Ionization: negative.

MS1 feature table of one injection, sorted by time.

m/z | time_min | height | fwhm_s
733.278 | 3.83 | 2.8e1 | 3
113.022 | 3.83 | 2.8e1 | 4
970.059 | 3.83 | 2.5e1 | 4
895.118 | 3.83 | 1.9e1 | 5
151.036 | 3.83 | 9.1e0 | 4
862.115 | 3.84 | 3.6e1 | 4
924.087 | 3.84 | 3.5e1 | 4
305.969 | 3.84 | 2.5e1 | 5
193.051 | 3.84 | 2.3e1 | 5
415.091 | 3.84 | 1.2e1 | 3
117.926 | 3.84 | 1.1e1 | 7
1310.198 | 3.85 | 4.6e1 | 3
535.038 | 3.85 | 2.8e1 | 5
534.033 | 3.85 | 2.4e1 | 6
208.036 | 3.86 | 2.7e1 | 4
441.026 | 3.86 | 1.0e1 | 4
484.035 | 3.86 | 3.5e1 | 6
629.956 | 3.86 | 3.2e1 | 5
535.999 | 3.86 | 2.6e1 | 3
521.180 | 3.87 | 3.7e1 | 4
939.296 | 3.87 | 9.6e0 | 7
537.192 | 3.89 | 2.4e1 | 2
102.949 | 3.90 | 1.7e1 | 6
358.024 | 3.90 | 1.7e1 | 5
916.108 | 3.91 | 3.4e1 | 4
498.085 | 3.91 | 2.8e1 | 3
532.982 | 3.92 | 3.2e1 | 4
476.055 | 3.92 | 4.6e1 | 3
1000.184 | 3.92 | 3.2e1 | 3
692.902 | 3.92 | 3.0e1 | 3
259.010 | 3.92 | 2.8e1 | 4
527.055 | 3.92 | 2.5e1 | 4
572.986 | 3.92 | 1.4e1 | 4
115.919 | 3.92 | 1.3e1 | 8
491.052 | 3.92 | 1.2e1 | 3
519.043 | 3.93 | 2.7e1 | 3
311.926 | 3.93 | 1.6e1 | 3
961.145 | 3.93 | 8.0e0 | 3
547.030 | 3.94 | 3.9e1 | 3
579.984 | 3.94 | 1.3e1 | 2
597.010 | 3.94 | 1.2e1 | 4
843.278 | 3.96 | 2.3e1 | 4
193.051 | 3.97 | 4.5e1 | 4
1087.218 | 3.97 | 3.2e1 | 5
505.054 | 3.97 | 7.1e0 | 3
607.154 | 3.97 | 3.6e1 | 3
295.082 | 3.98 | 3.5e1 | 4
221.082 | 3.98 | 2.0e1 | 4
179.067 | 3.99 | 3.1e1 | 3
627.165 | 3.99 | 3.1e1 | 5
147.046 | 3.99 | 1.4e1 | 5
739.203 | 4.00 | 3.2e1 | 2
428.001 | 4.00 | 2.3e1 | 4
121.032 | 4.00 | 1.9e1 | 3
727.235 | 4.01 | 4.1e1 | 4
932.232 | 4.02 | 1.5e1 | 3
117.928 | 4.02 | 1.0e1 | 8
103.918 | 4.02 | 8.1e0 | 3
492.107 | 4.03 | 4.3e1 | 5
161.046 | 4.03 | 3.8e1 | 3
153.092 | 4.03 | 3.3e1 | 2
552.173 | 4.03 | 2.8e1 | 5
195.065 | 4.03 | 4.9e1 | 2
390.132 | 4.03 | 4.2e1 | 4
650.092 | 4.03 | 4.0e1 | 4
973.366 | 4.03 | 2.0e1 | 6
387.202 | 4.03 | 1.7e1 | 3
725.185 | 4.03 | 1.7e1 | 3
975.369 | 4.04 | 4.6e1 | 3
468.013 | 4.04 | 1.8e1 | 3
959.350 | 4.04 | 1.2e1 | 3
102.949 | 4.05 | 1.8e1 | 10
811.305 | 4.05 | 1.6e1 | 3
103.922 | 4.06 | 1.1e1 | 8
381.079 | 4.07 | 2.4e1 | 4
880.308 | 4.07 | 2.1e1 | 3
146.938 | 4.07 | 1.7e1 | 4
785.227 | 4.07 | 7.1e0 | 3
814.327 | 4.07 | 5.1e0 | 3
879.327 | 4.08 | 4.9e1 | 5
682.249 | 4.08 | 2.2e1 | 3
747.252 | 4.08 | 3.0e1 | 3
490.131 | 4.08 | 2.8e1 | 3
118.993 | 4.09 | 7.1e0 | 6
112.985 | 4.09 | 7.1e0 | 4
385.116 | 4.10 | 5.0e1 | 7
1273.330 | 4.10 | 3.5e1 | 4
174.877 | 4.10 | 7.1e0 | 4
585.202 | 4.11 | 1.2e1 | 4
469.067 | 4.12 | 2.0e1 | 4
146.941 | 4.12 | 1.8e1 | 4
178.976 | 4.13 | 1.0e1 | 6
381.089 | 4.13 | 1.0e1 | 6
265.071 | 4.14 | 3.0e1 | 4
677.121 | 4.14 | 2.3e1 | 4
295.083 | 4.14 | 2.3e1 | 3
609.122 | 4.14 | 1.5e1 | 7
581.175 | 4.14 | 1.2e1 | 4
433.212 | 4.14 | 2.5e1 | 6
723.573 | 4.14 | 2.4e1 | 4
